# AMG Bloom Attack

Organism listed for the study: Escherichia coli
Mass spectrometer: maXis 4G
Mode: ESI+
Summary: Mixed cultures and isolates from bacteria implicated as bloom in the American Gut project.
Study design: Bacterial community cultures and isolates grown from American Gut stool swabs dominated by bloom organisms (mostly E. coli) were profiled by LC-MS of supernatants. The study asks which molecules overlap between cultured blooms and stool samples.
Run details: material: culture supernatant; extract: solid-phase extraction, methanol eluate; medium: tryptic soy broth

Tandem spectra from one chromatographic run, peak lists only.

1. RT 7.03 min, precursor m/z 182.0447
Short [0-8%]: 84.0654 / 125.0106 / 139.0243 / 152.0623 / 164.0740 / 165.0662 / 169.0323
Medium [8-33%]: 86.0792 / 138.0391 / 140.0432 / 153.1084 / 155.0880 / 164.0386
Tall [33-100%]: 182.0459

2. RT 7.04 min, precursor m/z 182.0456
Medium [8-33%]: 98.0362 / 98.0787 / 109.0557 / 134.0555 / 138.0430 / 141.0463 / 151.0531 / 153.1088 / 165.0708 / 179.0835
Tall [33-100%]: 140.0447 / 155.0872 / 164.0392 / 182.0450

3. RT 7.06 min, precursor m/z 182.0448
Short [0-8%]: 118.0379 / 127.0542 / 138.0412 / 147.0610 / 151.0605 / 160.9559
Medium [8-33%]: 99.0356 / 123.0694 / 140.0421 / 155.0898 / 156.0363 / 164.0455 / 165.0412
Tall [33-100%]: 182.0435

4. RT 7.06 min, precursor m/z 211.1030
Short [0-8%]: 83.0294 / 98.0228 / 110.0471 / 114.0711 / 117.9808 / 119.0315 / 155.0423 / 166.0888 / 184.1227
Medium [8-33%]: 86.0797 / 98.0386 / 154.0422 / 183.1121
Tall [33-100%]: 211.1039

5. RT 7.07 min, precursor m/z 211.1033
Short [0-8%]: 87.0814 / 108.0557 / 110.0525 / 114.0691 / 121.0766 / 126.0501 / 138.1002 / 154.0444 / 165.9962 / 193.0374
Medium [8-33%]: 86.0783 / 98.0391 / 183.1151
Tall [33-100%]: 211.1030

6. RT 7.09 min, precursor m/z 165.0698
Short [0-8%]: 80.9305 / 123.0745 / 131.1653 / 143.9659
Medium [8-33%]: 121.0384 / 122.0604 / 124.0649 / 146.0401 / 149.0312
Tall [33-100%]: 120.0538 / 165.0703

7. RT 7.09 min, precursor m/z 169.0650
Short [0-8%]: 133.0844 / 151.0621 / 152.0402 / 161.9271
Medium [8-33%]: 86.0659 / 96.0579 / 98.0434 / 100.0580 / 125.0414 / 138.0496 / 150.0566
Tall [33-100%]: 169.0653

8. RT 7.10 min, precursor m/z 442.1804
Short [0-8%]: 116.0453 / 130.0200 / 133.0327 / 213.1160 / 245.0830 / 442.1773
Medium [8-33%]: 185.1280 / 231.0751 / 244.0839
Tall [33-100%]: 230.0697

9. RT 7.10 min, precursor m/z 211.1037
Short [0-8%]: 98.0416 / 114.0699 / 134.0580 / 138.1012 / 140.0117 / 154.0437 / 155.0310 / 167.1010 / 169.0458 / 193.0855 / 194.0821
Medium [8-33%]: 86.0783 / 183.1158
Tall [33-100%]: 211.1031

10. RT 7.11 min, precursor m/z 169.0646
Short [0-8%]: 84.9412 / 108.0213 / 114.0315 / 125.0925 / 126.9650 / 133.9030 / 140.0912 / 150.0644
Medium [8-33%]: 82.0533 / 115.9480 / 133.0516 / 157.0077 / 158.0041
Tall [33-100%]: 169.0641

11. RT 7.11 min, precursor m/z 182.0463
Short [0-8%]: 100.0924 / 112.0405 / 121.0578 / 123.0150 / 136.9945 / 139.0602 / 147.0823
Medium [8-33%]: 110.0477 / 138.0278 / 140.0418 / 153.1091 / 164.0373 / 165.0682
Tall [33-100%]: 182.0452

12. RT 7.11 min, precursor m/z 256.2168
Short [0-8%]: 128.0834 / 194.0481 / 215.0957 / 238.2066 / 239.1073
Medium [8-33%]: 84.0648 / 86.0793 / 110.0518 / 155.0886 / 166.0337 / 195.0564 / 197.0941 / 251.0977
Tall [33-100%]: 256.2142
